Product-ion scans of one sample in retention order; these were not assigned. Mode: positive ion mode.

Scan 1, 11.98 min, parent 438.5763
++++ > 70 %: [195.1106 242.2709 314.3441 349.9188 436.4927]
+++ 30–70 %: [207.1739 212.1713 214.2551 216.9115 301.1709 302.1803 369.1492 371.1682 436.2433]

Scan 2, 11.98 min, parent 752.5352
++++ > 70 %: [709.3776 711.3760]
+++ 30–70 %: [710.3807 712.3759]
++ 10–30 %: [226.9483 469.2688 749.5160 750.5179]
+ ≤ 10 %: [158.9615 192.0479 197.1314 228.9610 261.0963 329.2352 340.1073 362.9207 363.1774 398.2321 446.8831 470.2851 521.2955 582.9726 685.4421 686.6565 710.5693 711.7292 713.3802 752.5326]

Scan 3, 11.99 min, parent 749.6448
++++ > 70 %: [709.3763]
+++ 30–70 %: [710.3849 711.3787]
++ 10–30 %: [469.2741 712.3770 747.8547]
+ ≤ 10 %: [141.1444 226.9483 243.0802 255.0978 285.2293 313.2477 373.2600 415.1373 430.9123 470.2692 521.3044 522.3150 523.3151 653.3115 693.3474 695.3468 712.5353 713.3986 746.8508]

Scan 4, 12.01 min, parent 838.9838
++++ > 70 %: [226.9483]
+++ 30–70 %: [702.8632]
++ 10–30 %: [158.9622 294.9359 362.9223 430.9104 498.8952 566.8873 567.8894 634.8781 635.8672 770.8524]
+ ≤ 10 %: [226.9868 231.0802 310.1380 362.7719 393.1882 428.0471 431.7413 431.9722 472.9003 499.9050 563.9514 613.4625 704.9374 772.8342 835.4348 836.5984]

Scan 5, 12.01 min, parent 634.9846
++++ > 70 %: [226.9486 362.9257]
+++ 30–70 %: [158.9606 430.9118 633.4196]
++ 10–30 %: [152.0325 159.9670 294.9340 295.1738 376.2303 377.2305 498.8912 512.7875 536.5816 632.4711 633.4711]
+ ≤ 10 %: [90.9772 116.0531 148.9099 178.0645 296.3376 303.0409 344.2023 395.1917 474.4338 492.5603 558.5289 632.9158]

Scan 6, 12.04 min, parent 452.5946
++++ > 70 %: [175.9525 186.8973 228.2598 245.9403 256.2594 259.0260 289.1046 315.0926 339.3441 372.1648 382.2928 385.1701 401.8107 413.2456 422.4484]

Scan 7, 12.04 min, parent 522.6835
++++ > 70 %: [480.5103]
+++ 30–70 %: [182.1229 184.8826 226.9656 227.9551 242.2771 254.2856 262.2618 268.1349 270.2755 270.3091 271.2630 282.3056 283.2691 296.3271 320.8742 322.3412 330.8436 331.3295 356.9908 372.4067 380.4232 388.8524 389.8561 481.5436 506.5234 520.5720]
++ 10–30 %: [216.9232]

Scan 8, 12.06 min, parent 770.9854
++++ > 70 %: [226.9480]
+++ 30–70 %: [158.9591 430.9113 498.9035]
++ 10–30 %: [294.9335 362.9271 363.9268 431.9180 566.8856]
+ ≤ 10 %: [85.8991 90.9767 146.1129 153.0599 168.0877 178.0869 180.1941 292.9550 325.1453 355.0943 364.9208 374.2449 384.1045 426.2984 613.6657 634.8810 698.4677 702.3920 769.4583]

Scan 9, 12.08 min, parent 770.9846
++++ > 70 %: [226.9499]
+++ 30–70 %: [362.9232 430.9142 498.9013 566.8925 634.8776]
++ 10–30 %: [158.9631 294.9384 635.8822]
+ ≤ 10 %: [298.0714 330.8891 388.8760 391.7149 417.0025 431.9105 498.9959 499.9078 500.9000 566.9551 567.8866 568.8839 625.8426 636.4211 702.8740 767.5862]

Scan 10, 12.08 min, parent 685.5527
++++ > 70 %: [226.9470]
+++ 30–70 %: [243.9407 264.1358 275.1395 360.2339 363.2813 372.1856 380.3434 430.9278 442.2351 466.2556 480.2407 498.8920 505.9614 559.6791 606.6331 608.8460 617.5252 618.4152 619.5250 620.8881 639.5851 651.4535 668.5932 683.3931 683.4340]
++ 10–30 %: [683.6095]

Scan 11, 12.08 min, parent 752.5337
++++ > 70 %: [709.3823 710.3820 711.3783]
+++ 30–70 %: [712.3792]
++ 10–30 %: [226.9503 430.9089 469.2768 693.3458 749.5161 750.4171 750.5102]
+ ≤ 10 %: [166.0612 263.1278 265.9666 389.2921 424.8509 443.2109 488.1855 489.2458 494.5873 505.4064 583.8836 679.3407 684.9914 695.3508 713.3904 721.9999 748.8582]

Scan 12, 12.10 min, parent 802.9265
++++ > 70 %: [226.9501]
+++ 30–70 %: [362.9342 430.9119]
++ 10–30 %: [146.1152 158.9589 327.8945 498.8980 566.8769 634.8788 635.9410 664.4567 799.5454 800.6996]
+ ≤ 10 %: [224.0137 227.9481 246.1162 264.9645 294.9373 297.3022 344.2543 360.2565 363.9417 375.2137 409.9886 429.0664 461.2238 533.3040 567.8896]

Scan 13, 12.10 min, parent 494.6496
++++ > 70 %: [226.9504]
++ 10–30 %: [158.9640 294.9394 362.9264 425.1371]
+ ≤ 10 %: [197.1885 242.2839 292.9685 453.7830 491.5305 492.4976 493.0044]

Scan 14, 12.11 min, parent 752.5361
++++ > 70 %: [709.3851 711.3810]
+++ 30–70 %: [710.3819 712.3824]
++ 10–30 %: [158.9650 226.9522 713.3820 749.5137 750.5272]
+ ≤ 10 %: [106.9448 162.9369 201.0869 252.8726 315.1582 363.9225 379.0603 394.0986 469.2913 470.2663 473.1496 566.8839 614.4093 626.1873 654.3179 655.2347 681.4498 686.6359 750.6733]

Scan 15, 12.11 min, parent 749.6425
++++ > 70 %: [709.3822]
+++ 30–70 %: [710.3904 711.3837]
++ 10–30 %: [158.9597 226.9484 362.9229 680.4665 693.3488 694.3529 712.3833 746.8477 747.8566]
+ ≤ 10 %: [181.0914 270.8648 285.1436 315.1440 349.2622 373.6738 430.9155 447.8980 474.9393 477.1497 506.7953 615.4803 653.3153 709.5103 734.5699 747.5001]

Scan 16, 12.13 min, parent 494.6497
++++ > 70 %: [226.9499]
++ 10–30 %: [158.9620 294.9395 362.9235 492.9901]
+ ≤ 10 %: [131.9408 167.1785 173.1185 180.8900 227.0083 242.2830 243.2950 256.2556 270.3167 335.7288 338.1473 342.0565 395.2282 413.7933 430.9073 441.0968 454.4136 485.7340 492.2965 492.5385 492.6542]

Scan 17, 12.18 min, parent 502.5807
++++ > 70 %: [226.9482 500.5175]
+++ 30–70 %: [158.9594 228.9569]
++ 10–30 %: [142.1257 164.9141 184.8900 227.9552 248.0434 249.1795 252.8734 260.9624 294.9430 315.9567 320.8628 331.3491 352.3558 362.9192 363.9246 388.8506 418.7929 467.2878 475.7891 493.0880 495.7965 497.4821 499.3116 499.3598]

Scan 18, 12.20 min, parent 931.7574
++++ > 70 %: [226.9480 565.2418 593.2739 607.2522 653.2949]
+++ 30–70 %: [362.9249 503.2421 521.2519 566.2960 594.2758 606.2587 608.2479 654.3077 799.5684 861.4742 886.5580 929.4697 929.6417]
++ 10–30 %: [158.9595 240.8798 430.9091 498.9039 566.2532 764.9006 843.5561 862.5014 887.5720 929.7711]

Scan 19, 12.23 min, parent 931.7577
++++ > 70 %: [565.2455 593.2761 607.2594 653.2977]
+++ 30–70 %: [158.9624 226.9499 503.2494 566.2557 579.2750 594.2844 606.2467 608.2590 654.2991 799.5526]
++ 10–30 %: [228.9595 320.8568 385.0438 430.9101 521.2496 547.2305 567.2474 575.2219 656.3104 843.5333 844.5385 885.5616 886.5639 929.6966]

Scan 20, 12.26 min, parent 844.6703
++++ > 70 %: [775.5362]
+++ 30–70 %: [776.5358]
++ 10–30 %: [158.9609 226.9498 497.3096 498.3142 777.5437 798.5043]
+ ≤ 10 %: [184.8873 281.1009 311.2443 313.2646 323.1916 369.0016 372.1683 430.9195 502.3371 520.3015 531.2606 539.3053 540.8919 774.2264 776.6685 777.6349 797.5213 799.5096 841.6879 842.1505]

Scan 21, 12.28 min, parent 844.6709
++++ > 70 %: [775.5292]
+++ 30–70 %: [776.5366]
++ 10–30 %: [158.9633 226.9473 362.9194 497.2973 777.5368 797.5074]
+ ≤ 10 %: [219.2010 227.9411 248.9271 269.9598 310.9199 322.8703 400.9574 416.2740 430.9042 431.9181 464.3045 468.3533 475.3182 498.3027 545.5144 559.2985 566.3640 568.3030 711.3084 797.5790]

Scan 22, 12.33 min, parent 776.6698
++++ > 70 %: [226.9498 721.5356 722.5374]
+++ 30–70 %: [345.3330 497.3080 519.2956 568.8742 590.3307 707.8113 709.5121 723.5313 772.5231 774.3601 774.8737]
++ 10–30 %: [208.9602 239.2328 335.2511 343.2022 362.9470 437.1803 497.4600 498.8851 499.3043 508.8345 533.2619 540.8865 680.5231 773.5087]

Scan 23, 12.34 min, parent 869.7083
++++ > 70 %: [226.9503]
+++ 30–70 %: [591.2613 592.2697]
++ 10–30 %: [228.9586 294.9482 362.9240 430.9143 498.9003 566.8851 593.2695 634.8801 702.8627 867.5751]
+ ≤ 10 %: [91.8905 158.9621 223.7691 264.1484 331.2327 383.0648 422.9817 446.2492 494.0379 519.7076 594.8172 619.4697 629.4119 770.8571 865.6188]

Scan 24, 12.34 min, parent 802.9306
++++ > 70 %: [226.9492]
++ 10–30 %: [146.1133 158.8817 158.9560 268.2987 283.8804 362.9197 409.4120 430.9170 431.9235 498.9008 524.3416 566.8840]
+ ≤ 10 %: [134.9273 281.7583 284.9075 286.9841 296.9518 323.2111 388.8362 446.8927 540.7198 567.8824 574.3418 580.4300 634.8828 635.9250 737.3754]

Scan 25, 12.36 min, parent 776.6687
++++ > 70 %: [519.2941 721.5368 774.8819]
+++ 30–70 %: [135.0495 158.9596 226.9474 294.9377 360.9542 377.2466 390.2177 447.8975 497.3063 589.2752 722.5520 723.5377 771.3459 773.4202 773.5143 773.6764 774.3642]
++ 10–30 %: [119.0330 147.1179 229.0543 392.8052 494.5586 613.4833 709.0966 733.9883]

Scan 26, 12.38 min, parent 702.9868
++++ > 70 %: [430.9120]
+++ 30–70 %: [226.9489 362.9261]
++ 10–30 %: [158.9624 498.8974 566.8864]
+ ≤ 10 %: [227.9497 294.9373 431.9158 567.8887 634.8724 699.5012]

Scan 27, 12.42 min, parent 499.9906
++++ > 70 %: [226.9498]
++ 10–30 %: [158.9612 362.9203]
+ ≤ 10 %: [63.0312 90.9730 176.0531 294.9349 296.9445 430.9091 453.8999 496.5560 497.3250 497.4449 497.5726]

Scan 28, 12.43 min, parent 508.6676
++++ > 70 %: [255.9351 371.2504 384.9106]
+++ 30–70 %: [84.0333 159.0070 159.1978 185.7816 227.0076 272.9730 294.9978 341.2540 353.1823 372.2614 492.4434 493.6678 506.3890 506.5197 506.6901]

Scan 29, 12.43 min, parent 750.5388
++++ > 70 %: [709.5490]
+++ 30–70 %: [710.5504 711.5482]
++ 10–30 %: [227.0025 362.9999 431.0146 695.5236 712.5591 747.0349]
+ ≤ 10 %: [107.9871 160.0051 231.1140 295.0013 314.3542 372.2729 419.2985 494.6792 535.3986 567.0004 612.0798 615.1100 639.3022 665.6341 672.8228 710.1356 713.5669 748.0203 748.7119]

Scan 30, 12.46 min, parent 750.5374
++++ > 70 %: [709.5472 711.5524]
+++ 30–70 %: [710.5536 712.5530]
++ 10–30 %: [146.1468 227.0042 431.0112 693.5302 694.5186 713.5477 746.7328 748.0272]
+ ≤ 10 %: [90.9965 147.1481 159.1475 172.1235 175.1478 218.1728 363.0127 386.2668 401.3281 420.9875 493.3669 656.4574 678.1616 695.5279 717.4638 747.0223]

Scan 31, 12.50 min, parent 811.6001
++++ > 70 %: [226.9759 555.2889 583.3171]
+++ 30–70 %: [116.1382 149.0376 158.9847 227.9785 271.0168 354.9508 362.9664 502.1474 515.8618 584.3323 585.3330 808.0838 808.5309 809.6214]
++ 10–30 %: [146.1379 249.1810 294.9743 430.9568 515.8120 556.3072 607.4414 678.5507 700.5128 807.6429 808.6328]

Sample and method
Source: Cyanobacteria
Instrument: maXis
Preparation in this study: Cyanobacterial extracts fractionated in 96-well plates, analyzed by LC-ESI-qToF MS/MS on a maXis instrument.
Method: LC-ESI-qToF MS/MS, maXis
Dataset: Cyanobacteria
